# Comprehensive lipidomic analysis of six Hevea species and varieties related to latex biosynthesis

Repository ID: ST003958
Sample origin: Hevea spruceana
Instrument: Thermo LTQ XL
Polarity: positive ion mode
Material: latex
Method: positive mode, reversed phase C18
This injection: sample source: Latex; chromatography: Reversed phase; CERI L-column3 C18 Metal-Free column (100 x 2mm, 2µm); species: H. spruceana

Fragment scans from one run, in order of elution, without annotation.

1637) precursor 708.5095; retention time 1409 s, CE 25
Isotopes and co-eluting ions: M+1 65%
164.088, 13 / 310.735, 13 / 365.067, 13 / 409.832, 14 / 495.266, 18 / 551.331, 30 / 607.388, 44 / 608.385, 14 / 647.468, 16 / 663.450, 100 / 664.458, 27

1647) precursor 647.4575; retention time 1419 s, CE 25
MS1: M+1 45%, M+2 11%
147.116, 1 / 291.112, 1 / 295.182, 1 / 347.176, 2 / 385.228, 1 / 441.291, 4 / 442.294, 1 / 591.395, 1 / 592.397, 1 / 647.458, 100

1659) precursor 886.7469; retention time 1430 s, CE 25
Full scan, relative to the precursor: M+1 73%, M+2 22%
101.041, 55 / 130.048, 53 / 239.231, 51 / 349.096, 64 / 397.381, 100 / 506.680, 72 / 566.068, 60 / 647.446, 64 / 659.537, 82 / 693.311, 59 / 716.658, 53

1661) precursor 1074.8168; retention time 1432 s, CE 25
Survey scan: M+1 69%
128.165, 64 / 140.053, 65 / 166.955, 71 / 168.096, 66 / 169.958, 71 / 223.995, 71 / 253.292, 64 / 339.285, 100 / 450.051, 70 / 690.054, 73 / 739.083, 63 / 813.506, 74 / 829.132, 63 / 855.988, 83 / 1003.744, 70

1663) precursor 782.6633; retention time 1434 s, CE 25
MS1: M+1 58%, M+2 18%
158.996, 17 / 260.326, 15 / 413.997, 16 / 497.438, 16 / 563.354, 16 / 647.477, 23 / 782.665, 100

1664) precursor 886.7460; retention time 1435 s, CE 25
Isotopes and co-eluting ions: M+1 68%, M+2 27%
111.045, 36 / 150.966, 36 / 199.900, 26 / 324.689, 25 / 397.381, 100 / 398.384, 70 / 429.920, 29 / 447.773, 29 / 455.238, 33 / 470.340, 71 / 471.350, 55 / 640.505, 30 / 885.246, 47

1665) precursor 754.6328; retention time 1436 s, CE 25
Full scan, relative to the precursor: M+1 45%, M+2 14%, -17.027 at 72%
165.160, 61 / 169.089, 57 / 175.011, 59 / 176.954, 51 / 205.121, 63 / 344.939, 63 / 407.654, 67 / 524.119, 65 / 566.801, 63 / 626.148, 81 / 647.466, 100

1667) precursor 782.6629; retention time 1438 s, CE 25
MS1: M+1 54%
132.911, 18 / 166.155, 18 / 168.969, 22 / 319.654, 22 / 402.249, 22 / 434.882, 18 / 457.775, 21 / 464.937, 24 / 551.926, 22 / 556.937, 19 / 723.901, 21 / 782.666, 100

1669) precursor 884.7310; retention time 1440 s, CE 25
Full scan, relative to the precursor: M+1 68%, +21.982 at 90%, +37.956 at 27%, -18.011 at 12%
105.894, 13 / 121.028, 100 / 213.054, 87 / 247.982, 18 / 305.688, 17 / 377.903, 22 / 387.443, 17 / 397.379, 27 / 463.034, 17 / 504.708, 19 / 572.855, 17 / 697.186, 27 / 698.197, 22 / 711.230, 19 / 769.220, 16

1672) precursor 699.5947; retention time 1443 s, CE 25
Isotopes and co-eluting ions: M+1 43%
105.000, 23 / 107.015, 12 / 109.935, 8 / 121.028, 23 / 129.037, 11 / 147.047, 72 / 165.058, 27 / 231.095, 8 / 273.029, 10 / 357.282, 16 / 375.297, 13 / 429.305, 49 / 430.309, 11 / 589.617, 8 / 699.594, 100

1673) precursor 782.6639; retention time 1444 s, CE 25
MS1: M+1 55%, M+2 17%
121.082, 42 / 164.207, 40 / 169.798, 41 / 225.035, 41 / 226.090, 38 / 302.813, 53 / 482.081, 46 / 497.588, 51 / 604.520, 39 / 782.667, 100

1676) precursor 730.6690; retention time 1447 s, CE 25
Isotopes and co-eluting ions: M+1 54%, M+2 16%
121.881, 93 / 195.048, 100 / 225.906, 67 / 267.252, 68 / 313.281, 71 / 440.320, 73 / 539.825, 68 / 633.486, 65 / 728.781, 85 / 730.658, 95

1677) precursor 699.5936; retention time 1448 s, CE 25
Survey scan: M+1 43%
105.000, 50 / 121.028, 34 / 147.047, 47 / 165.058, 21 / 183.979, 11 / 191.887, 11 / 221.113, 11 / 352.008, 15 / 357.279, 20 / 429.301, 33 / 451.244, 11 / 679.678, 30 / 697.687, 26 / 699.595, 100

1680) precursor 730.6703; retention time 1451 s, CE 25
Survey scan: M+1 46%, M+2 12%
152.923, 63 / 155.002, 73 / 169.189, 67 / 185.931, 81 / 370.016, 85 / 405.869, 71 / 412.916, 82 / 420.021, 78 / 478.796, 67 / 513.067, 100 / 706.738, 73

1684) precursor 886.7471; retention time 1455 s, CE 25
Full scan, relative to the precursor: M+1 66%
111.005, 100 / 119.049, 72 / 148.044, 93 / 179.815, 95 / 246.230, 95 / 262.870, 78 / 299.195, 83 / 349.138, 81 / 358.313, 86 / 384.782, 81 / 440.175, 78 / 573.403, 75 / 765.202, 86 / 771.711, 91

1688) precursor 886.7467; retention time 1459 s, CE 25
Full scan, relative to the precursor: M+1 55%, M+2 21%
122.163, 76 / 124.112, 86 / 282.308, 76 / 398.085, 78 / 499.718, 100 / 529.444, 72 / 775.456, 82

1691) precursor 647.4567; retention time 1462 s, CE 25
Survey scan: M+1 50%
106.076, 1 / 147.116, 1 / 164.213, 1 / 189.163, 1 / 211.222, 1 / 236.744, 1 / 239.119, 2 / 290.759, 1 / 318.391, 1 / 347.174, 2 / 351.338, 1 / 355.239, 3 / 384.000, 1 / 407.234, 3 / 408.238, 1 / 438.040, 1 / 501.350, 3 / 538.333, 1 / 564.133, 1 / 591.398, 3 / 647.457, 100

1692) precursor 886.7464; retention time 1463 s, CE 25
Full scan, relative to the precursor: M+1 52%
107.026, 87 / 109.100, 87 / 113.006, 100 / 113.968, 98 / 121.878, 85 / 122.124, 81 / 169.916, 94 / 315.328, 82 / 348.317, 97 / 525.754, 97 / 597.522, 85 / 753.923, 99 / 788.671, 99

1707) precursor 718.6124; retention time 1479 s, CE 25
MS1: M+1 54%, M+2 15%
164.906, 81 / 234.953, 71 / 342.060, 61 / 407.395, 74 / 423.822, 70 / 432.346, 71 / 453.719, 78 / 455.489, 77 / 505.697, 73 / 699.186, 82 / 718.609, 100

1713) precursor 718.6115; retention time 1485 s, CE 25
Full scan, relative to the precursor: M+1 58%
147.097, 45 / 149.968, 44 / 210.035, 53 / 214.870, 45 / 220.254, 50 / 229.263, 47 / 294.003, 42 / 481.247, 50 / 586.018, 49 / 652.831, 50 / 699.193, 100

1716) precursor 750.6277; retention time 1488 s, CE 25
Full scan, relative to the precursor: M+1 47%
151.076, 41 / 153.009, 19 / 172.902, 19 / 177.159, 21 / 177.924, 19 / 257.169, 18 / 411.385, 22 / 455.856, 18 / 464.432, 18 / 563.061, 23 / 586.062, 18 / 674.858, 22 / 693.485, 18 / 750.629, 100

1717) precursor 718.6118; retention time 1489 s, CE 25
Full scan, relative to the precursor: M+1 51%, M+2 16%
267.324, 86 / 309.007, 100 / 316.944, 78 / 407.186, 85

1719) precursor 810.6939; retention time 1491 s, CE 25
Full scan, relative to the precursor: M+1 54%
100.891, 14 / 106.990, 13 / 111.908, 11 / 114.099, 13 / 121.058, 13 / 139.890, 11 / 155.813, 12 / 213.052, 15 / 310.380, 14 / 407.667, 13 / 409.717, 13 / 459.243, 14 / 487.761, 16 / 791.210, 23 / 810.693, 100

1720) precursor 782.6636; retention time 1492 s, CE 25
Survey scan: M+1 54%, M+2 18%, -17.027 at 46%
112.852, 50 / 153.090, 83 / 211.037, 48 / 219.136, 76 / 241.868, 42 / 247.241, 51 / 250.011, 46 / 277.181, 100 / 315.795, 45 / 325.283, 44 / 327.404, 49 / 339.351, 44

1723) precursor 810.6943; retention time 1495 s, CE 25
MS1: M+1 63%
109.049, 22 / 137.889, 19 / 137.896, 21 / 159.993, 19 / 205.125, 24 / 720.057, 23 / 810.689, 100

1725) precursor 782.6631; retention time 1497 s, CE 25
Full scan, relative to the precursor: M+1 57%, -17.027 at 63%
113.900, 57 / 134.934, 50 / 153.091, 100 / 163.933, 50 / 197.231, 48 / 214.803, 47 / 257.034, 56 / 312.384, 47 / 332.961, 46 / 476.804, 48 / 608.582, 46 / 679.205, 52 / 727.029, 56

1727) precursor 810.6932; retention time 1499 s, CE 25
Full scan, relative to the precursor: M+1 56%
108.894, 17 / 187.856, 19 / 210.264, 20 / 249.891, 18 / 265.758, 20 / 269.271, 20 / 271.309, 22 / 285.286, 22 / 700.567, 20 / 794.012, 22 / 802.245, 22 / 810.698, 100

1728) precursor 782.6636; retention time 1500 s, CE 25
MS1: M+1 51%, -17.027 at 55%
140.825, 73 / 148.971, 77 / 166.169, 82 / 262.917, 74 / 298.905, 79 / 356.744, 100 / 365.908, 84 / 371.666, 79 / 452.887, 84 / 589.393, 97

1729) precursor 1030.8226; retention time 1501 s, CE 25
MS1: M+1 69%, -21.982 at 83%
265.191, 2 / 301.753, 2 / 374.781, 2 / 393.197, 3 / 567.125, 2 / 688.480, 2 / 875.871, 3 / 980.768, 3 / 1013.310, 3 / 1029.257, 3 / 1030.822, 100

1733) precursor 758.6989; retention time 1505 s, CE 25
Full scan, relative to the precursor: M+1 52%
153.081, 47 / 154.130, 48 / 195.169, 67 / 294.208, 45 / 294.259, 49 / 318.008, 52 / 371.050, 50 / 468.236, 58 / 602.356, 51 / 647.460, 100 / 671.974, 45
